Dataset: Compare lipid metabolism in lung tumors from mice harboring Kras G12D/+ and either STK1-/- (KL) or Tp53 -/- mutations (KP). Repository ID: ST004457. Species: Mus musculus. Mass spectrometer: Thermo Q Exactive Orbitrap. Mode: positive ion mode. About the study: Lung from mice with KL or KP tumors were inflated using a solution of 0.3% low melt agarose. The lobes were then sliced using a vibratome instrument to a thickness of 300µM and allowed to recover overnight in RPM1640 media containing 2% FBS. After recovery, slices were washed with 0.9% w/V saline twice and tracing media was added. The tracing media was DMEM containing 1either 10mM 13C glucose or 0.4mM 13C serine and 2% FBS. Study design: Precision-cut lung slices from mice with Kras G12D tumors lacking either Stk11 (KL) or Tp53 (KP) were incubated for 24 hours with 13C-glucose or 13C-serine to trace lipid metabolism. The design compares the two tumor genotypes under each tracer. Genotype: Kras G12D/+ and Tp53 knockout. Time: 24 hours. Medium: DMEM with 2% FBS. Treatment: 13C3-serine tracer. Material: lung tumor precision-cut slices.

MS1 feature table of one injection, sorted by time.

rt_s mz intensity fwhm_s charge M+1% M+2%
827 628.538 4.8e6 13 1 21 27
827 649.516 4.3e6 5 1 48 9
827 668.561 2.8e6 6 1 55 -
827 608.598 2.2e6 5 1 47 -
827 590.587 1.9e6 5 1 40 -
827 740.523 1.1e6 7 1 43 -
827 665.490 7.3e5 4 - - -
827 768.468 5.3e5 5 - - -
828 660.558 2.5e6 6 1 35 -
828 688.620 1.6e6 5 1 44 -
828 878.759 1.5e6 15 1 70 -
828 849.681 1.2e6 8 1 44 -
828 877.662 7.5e5 23 - - -
828 872.614 5.1e5 6 - - -
828 864.708 4.2e6 10 1 59 -
828 959.874 3.9e6 23 - - -
828 984.895 3.3e6 36 - - -
828 952.744 3.0e6 19 1 40 -
828 998.808 1.9e6 21 1 30 -
828 732.590 1.8e6 7 1 48 -
828 961.878 1.6e6 17 1 43 -
828 821.663 1.4e6 10 1 49 -
828 865.842 1.1e6 36 1 41 -
828 934.873 9.5e5 20 - - -
828 962.757 6.4e5 6 - - -
828 745.708 5.0e5 7 - - -
828 831.695 4.9e5 6 - - -
829 914.723 2.8e6 11 1 72 27
829 838.713 1.5e6 6 1 61 -
829 876.684 9.4e5 9 1 58 -
829 764.609 6.0e5 8 - - -
829 804.647 5.9e5 8 - - -
829 967.715 1.6e6 18 1 74 -
830 594.546 5.3e6 5 1 43 -
830 951.741 4.6e6 18 - - -
830 599.503 1.2e6 9 1 50 -
830 779.696 1.2e6 10 - - -
830 915.664 5.8e5 8 - - -
830 988.807 5.5e5 16 1 77 -
830 956.864 4.1e6 34 1 74 -
830 808.622 3.0e6 7 1 51 -
830 655.621 2.8e6 7 - - -
830 932.865 2.4e6 19 - - -
830 1028.790 1.0e6 7 1 53 -
830 690.594 9.7e5 7 - - -
830 693.542 9.3e5 9 1 50 -
830 1034.912 8.2e5 24 - - -
830 773.670 6.4e5 12 - - -
830 840.575 4.6e5 13 - - -
831 976.765 6.9e5 5 1 76 70
832 986.902 1.1e6 19 - - -
832 914.662 8.5e5 9 - - -
832 712.587 2.5e6 7 1 46 -
832 694.610 1.2e6 7 1 54 -
832 683.501 8.9e5 6 1 55 -
832 618.609 8.1e5 6 - - -
832 656.625 7.1e5 7 - - -
832 891.666 5.7e5 10 - - -
832 658.613 5.3e5 9 - - -
832 969.721 4.5e5 14 - - -
833 874.653 4.1e6 38 1 69 22
833 933.869 1.6e6 21 - - -
833 879.732 1.4e6 15 - - -
833 745.632 1.3e6 12 1 53 -
833 772.666 9.6e5 16 - - -
833 963.888 5.0e5 30 - - -
833 772.274 2.5e6 6 1 64 41
833 985.899 2.5e6 35 - - -
833 778.692 2.1e6 15 - - -
833 960.875 2.0e6 20 - - -
833 938.884 5.4e5 22 - - -
833 734.605 5.4e5 7 - - -
833 839.554 4.8e5 21 - - -
834 813.548 1.4e6 30 - - -
834 738.603 1.2e6 12 1 54 -
834 919.842 9.3e5 20 1 61 -
834 774.637 9.2e5 9 - - -
834 804.780 7.6e5 10 1 56 -
834 585.524 3.5e6 6 1 39 -
834 565.519 2.5e6 6 - - -
834 653.551 1.4e6 12 1 44 -
834 659.501 7.5e5 9 1 57 -
834 641.490 6.9e5 6 1 57 -
834 611.540 6.5e5 7 - - -
834 976.796 6.1e5 18 - - -
835 670.577 3.8e6 7 1 51 19
835 600.556 1.7e6 6 1 44 -
835 910.822 1.5e6 43 - - -
835 902.780 1.1e6 14 1 68 -
835 914.794 8.9e5 16 1 83 -
835 1006.878 5.9e5 23 - - -
835 758.605 2.7e6 8 1 52 -
835 800.698 1.1e6 5 - - -
835 940.738 9.6e5 15 1 82 -
835 675.531 5.7e5 5 - - -
836 621.546 2.2e6 12 1 55 -
836 566.522 1.1e6 6 - - -
836 728.634 5.8e5 9 - - -
836 864.766 4.6e5 11 - - -
836 916.832 1.4e6 37 - - -
836 855.744 5.4e5 12 - - -
837 893.700 1.7e6 12 - - -
837 942.740 5.5e5 18 - - -
837 935.875 2.0e6 24 1 76 58
837 942.694 1.8e6 8 1 51 -
837 810.638 1.6e6 6 1 56 -
837 939.857 1.5e6 18 1 40 -
837 800.653 1.5e6 7 1 39 -
837 523.472 1.3e6 16 1 34 -
837 928.775 8.6e5 17 1 56 -
837 1035.915 7.2e5 20 - - -
837 523.508 6.1e5 5 - - -
838 561.524 5.3e6 6 1 42 10
838 830.663 9.2e5 12 1 66 -
838 895.742 7.9e5 18 - - -
838 896.636 5.5e5 24 - - -
838 1029.868 5.4e5 14 - - -
838 766.539 4.9e5 3 - - -
838 1033.898 4.5e5 23 - - -
838 670.611 2.5e6 5 1 55 27
838 799.749 1.5e6 13 - - -
838 962.853 7.3e5 21 1 77 -
838 656.594 6.4e5 10 1 67 -
838 652.551 5.4e5 5 - - -
838 817.669 4.8e5 8 - - -
838 939.887 4.7e5 15 - - -
839 822.755 1.1e6 13 - - -
839 979.852 8.7e5 38 - - -
839 1005.867 6.6e5 25 - - -
839 672.564 6.0e5 7 - - -
839 631.622 5.9e5 10 - - -
839 970.785 2.8e6 16 - - -
839 884.806 1.8e6 18 1 64 -
839 917.836 1.2e6 23 - - -
839 854.719 8.9e5 6 - - -
839 740.641 5.0e5 7 - - -
840 692.655 3.7e6 5 1 50 16
840 776.652 1.9e6 8 1 48 -
840 876.646 1.5e6 6 1 63 23
840 836.797 7.1e5 15 - - -
840 894.738 1.5e6 18 - - -
840 615.580 1.2e6 7 - - -
840 684.650 1.1e6 6 1 58 -
840 1028.864 7.1e5 15 - - -
841 890.723 3.9e6 10 1 59 21
841 938.853 2.1e6 21 - - -
841 671.561 1.6e6 5 - - -
841 1624.388 1.4e6 4 1 82 77
841 853.715 1.4e6 7 - - -
841 1646.370 1.3e6 5 1 116 98
841 852.683 1.2e6 13 1 64 -
841 888.835 8.2e5 25 - - -
841 936.838 6.3e5 18 - - -
841 834.790 3.3e6 29 - - -
841 930.839 2.5e6 32 - - -
841 971.789 1.9e6 20 - - -
841 651.532 1.6e6 5 1 43 -
841 850.653 1.3e6 5 1 59 -
841 718.641 7.3e5 14 - - -
841 871.744 4.8e5 5 - - -
842 650.645 3.4e6 4 1 68 36
842 714.603 2.6e6 9 1 48 13
842 760.622 1.1e6 8 1 49 -
842 944.754 6.9e5 10 1 60 -
842 941.869 5.1e5 30 - - -
842 614.623 4.8e5 6 - - -
842 616.583 4.6e5 5 - - -
843 642.618 2.6e6 7 1 49 -
843 669.543 1.3e6 5 1 51 -
843 647.561 1.2e6 5 1 40 -
844 716.634 4.7e6 18 1 57 -
844 773.653 4.0e6 6 1 49 22
844 660.629 3.9e6 7 1 44 11
844 835.793 2.1e6 24 - - -
844 636.558 1.6e6 6 1 60 -
844 626.572 1.5e6 8 1 42 -
844 968.753 1.1e6 10 1 61 -
844 852.646 9.2e5 10 - - -
844 860.694 2.2e6 5 1 79 25
844 802.669 2.2e6 8 1 41 17
844 614.576 1.3e6 6 - - -
844 658.649 1.1e6 8 1 54 -
844 630.597 7.9e5 6 - - -
844 897.880 6.4e5 18 - - -
844 1650.376 6.1e5 9 1 88 -
844 656.560 5.8e5 5 - - -
845 591.534 1.2e6 9 1 37 -
845 676.660 1.1e6 5 1 49 -
845 784.622 8.6e5 12 - - -
845 595.560 6.6e5 5 - - -
845 610.613 4.9e5 5 - - -
846 821.704 4.0e6 6 1 48 15
846 896.701 1.2e6 8 - - -
846 800.673 1.2e6 6 - - -
846 830.718 1.0e6 7 - - -
847 831.720 9.6e5 5 1 30 -
847 1652.375 6.4e5 6 1 77 -
847 568.566 5.0e5 8 - - -
847 894.694 4.8e6 10 1 60 -
847 853.654 2.1e6 8 1 57 31
847 654.639 8.6e5 6 1 66 -
847 838.632 6.3e5 7 1 54 -
848 799.669 1.9e6 7 - - -
848 587.540 8.0e5 9 1 62 -
848 835.174 7.7e5 4 - - -
848 1656.409 2.9e6 6 1 117 67
848 584.561 5.5e5 9 - - -
848 1245.530 4.8e5 3 - - -
850 826.668 8.5e5 9 1 58 -
850 637.633 4.9e5 4 - - -
850 813.685 4.5e6 28 - - -
850 1682.424 5.4e5 7 1 67 64
850 1654.383 5.3e5 5 - - -
850 1005.792 4.7e5 4 - - -
850 1004.789 4.6e5 6 - - -
851 880.677 8.8e5 7 - - -
851 636.628 6.7e5 7 - - -
851 940.866 5.4e5 7 - - -
851 680.654 5.3e5 3 - - -
851 1244.219 5.3e5 5 - - -
851 586.592 8.3e5 7 1 51 -
851 726.696 7.1e5 11 1 47 -
851 681.660 5.5e5 6 - - -
851 633.564 4.9e5 6 - - -
852 644.595 2.8e6 6 1 54 15
852 1245.223 6.0e5 4 - - -
853 647.561 1.2e6 6 - - -
853 865.704 1.2e6 9 - - -
853 879.728 8.3e5 7 - - -
853 834.718 8.1e5 10 - - -
853 786.638 5.2e5 7 - - -
854 932.845 4.6e6 34 1 58 25
854 879.670 5.3e5 10 - - -
854 677.654 2.5e6 5 1 34 -
854 1270.235 1.7e6 5 1 97 43
854 1293.220 1.6e6 3 1 40 25
854 834.637 6.3e5 7 - - -
855 818.663 3.4e6 9 1 54 -
855 654.666 2.7e6 10 - - -
855 636.655 2.0e6 6 - - -
855 1292.217 1.1e6 5 - - -
855 894.870 8.2e5 34 - - -
855 1014.754 7.1e5 5 1 56 -
855 856.679 6.4e5 8 - - -
855 876.660 6.0e5 17 - - -
855 691.659 5.8e5 13 - - -
855 876.683 5.2e5 9 1 64 -
855 906.259 2.1e6 5 1 66 53
855 1303.294 1.8e6 5 1 96 57
855 554.522 8.4e5 5 - - -
855 1534.405 7.6e5 9 1 93 66
855 950.801 7.1e5 5 1 63 -
855 628.551 6.6e5 7 - - -
855 939.887 4.5e5 7 - - -
856 686.584 3.3e6 7 - - -
856 570.545 2.4e6 6 - - -
856 1325.276 1.3e6 5 1 116 47
856 1322.246 8.0e5 3 - - -
856 1554.385 7.5e5 8 1 69 -
856 614.614 5.5e5 6 - - -
856 1512.422 4.9e5 7 - - -
856 812.673 4.9e5 23 - - -
856 1575.364 7.9e5 10 1 118 90
856 835.722 4.8e5 13 - - -
857 622.577 4.2e6 7 1 41 13
857 553.519 1.8e6 6 - - -
857 575.502 8.0e5 9 1 52 -
857 1532.398 6.3e5 10 - - -
857 692.665 6.1e5 8 - - -
857 746.597 4.8e5 6 - - -
857 612.607 4.5e6 7 1 45 -
857 687.587 1.7e6 7 - - -
857 828.684 1.0e6 16 - - -
857 829.687 9.0e5 9 - - -
857 600.608 6.9e5 8 - - -
857 810.637 5.3e5 13 - - -
857 676.587 4.9e5 7 - - -
858 707.677 3.4e6 8 1 45 12
858 571.549 9.8e5 7 - - -
858 1513.427 4.6e5 7 1 57 -
858 864.727 1.0e6 4 1 47 -
858 1553.382 7.2e5 8 - - -
858 896.877 4.9e5 39 - - -
859 1531.394 7.9e5 7 - - -
859 926.799 6.7e5 18 - - -
859 847.688 5.1e5 8 - - -
859 802.632 4.5e6 9 1 53 22
859 550.628 4.9e5 37 - - -
859 877.664 4.8e5 21 - - -
860 653.663 1.6e6 7 - - -
860 652.659 1.6e6 6 - - -
860 837.699 1.5e6 6 - - -
860 838.701 1.4e6 6 - - -
861 836.695 1.7e6 7 - - -
861 886.843 7.9e5 17 - - -
861 866.662 7.9e5 15 1 61 -
861 617.550 6.5e5 7 - - -
861 887.786 1.0e6 14 - - -
861 1267.149 8.4e5 6 1 99 42
861 1420.273 6.2e5 12 - - -
861 718.538 4.6e5 13 - - -
862 597.545 1.9e6 5 1 38 -
862 671.574 1.1e6 15 1 63 -
862 903.762 9.2e5 11 - - -
862 986.892 7.6e5 19 1 40 -
862 740.619 5.3e5 17 - - -
862 634.576 5.2e5 7 - - -
862 927.741 3.8e6 17 1 67 20
862 619.527 3.7e6 6 1 50 -
862 925.795 3.3e6 20 - - -
862 771.647 2.2e6 18 - - -
862 852.684 1.8e6 9 1 46 -
862 668.624 1.6e6 16 - - -
862 891.861 1.5e6 11 1 71 92
862 943.715 1.4e6 19 - - -
862 883.773 1.4e6 12 - - -
862 889.855 1.2e6 20 1 73 -
862 895.874 1.1e6 37 - - -
862 887.847 1.1e6 10 - - -
862 652.587 7.0e5 14 1 49 -
862 940.865 6.3e5 22 - - -
862 933.788 5.7e5 14 - - -
862 696.686 5.6e5 6 - - -
862 880.720 4.7e5 6 - - -
862 778.691 4.5e5 16 - - -
863 908.806 4.8e6 20 1 69 -
863 858.739 3.1e6 6 1 57 22
863 941.742 1.7e6 21 - - -
863 920.753 1.6e6 10 - - -
863 628.551 9.6e5 7 - - -
863 787.621 6.2e5 17 - - -
863 899.747 5.5e5 7 1 61 -
863 960.838 4.9e5 28 - - -
863 884.770 4.4e6 18 1 59 -
863 662.645 5.0e5 4 - - -
864 753.428 3.7e6 5 1 39 -
864 840.728 2.5e6 4 - - -
864 772.651 9.4e5 18 - - -
864 993.758 6.2e5 15 - - -
864 888.851 5.9e5 9 - - -
864 593.491 4.8e5 5 - - -
865 577.517 4.0e6 7 1 36 -
865 940.739 2.3e6 20 - - -
865 902.759 1.5e6 14 - - -
865 878.700 9.3e5 8 - - -
865 1225.139 8.9e5 4 1 76 -
865 936.798 6.5e5 11 - - -
865 911.820 5.4e5 6 - - -
865 790.692 2.6e6 14 1 57 -
865 850.630 5.6e5 8 1 62 -
866 613.555 6.2e5 4 - - -
866 1419.270 5.5e5 14 - - -
866 808.662 5.2e5 10 1 79 -
866 862.710 5.2e5 7 1 82 99
866 845.662 3.2e6 12 1 60 -
866 808.702 1.9e6 6 1 61 27
866 1023.821 1.3e6 16 - - -
866 1345.252 7.6e5 6 - - -
866 1493.285 4.9e5 5 - - -
867 596.561 4.2e6 6 1 41 6
867 848.695 1.7e6 5 1 57 28
867 876.646 1.5e6 6 1 64 -
867 601.517 1.1e6 6 1 40 -
867 632.569 1.0e6 7 - - -
867 869.736 8.9e5 10 - - -
867 942.745 6.6e5 19 - - -
867 822.669 4.7e5 13 - - -
867 958.787 1.1e6 18 - - -
868 861.637 1.1e6 12 - - -
868 975.811 8.4e5 27 - - -
868 977.756 8.3e5 20 - - -
868 861.741 7.1e5 9 1 56 -
868 1344.249 7.7e5 7 - - -
868 879.704 6.7e5 9 - - -
868 1322.267 4.6e5 8 1 104 73
869 854.699 6.4e5 13 - - -
869 1049.897 5.1e5 17 1 73 -
869 974.808 3.1e6 23 - - -
869 653.549 1.2e6 15 - - -
869 862.640 6.7e5 9 - - -
869 675.532 5.4e5 5 - - -
870 670.577 4.0e6 6 1 40 -
870 959.788 7.2e5 14 - - -
870 1031.874 6.0e5 22 - - -
870 1022.817 1.4e6 34 - - -
870 646.612 1.1e6 8 - - -
870 865.553 7.6e5 11 - - -
870 821.663 7.2e5 14 - - -
870 852.727 7.0e5 6 1 55 -
870 978.760 6.7e5 21 - - -
871 733.692 8.3e5 7 - - -
871 712.600 8.1e5 7 1 49 -
871 893.680 5.2e5 19 - - -
871 638.624 4.8e5 9 - - -
871 839.698 3.0e6 8 - - -
871 918.695 2.8e6 9 1 58 -
872 623.561 1.8e6 7 1 45 -
872 606.618 4.7e5 5 - - -
872 875.633 4.6e5 6 - - -
872 645.543 3.9e6 7 1 46 9
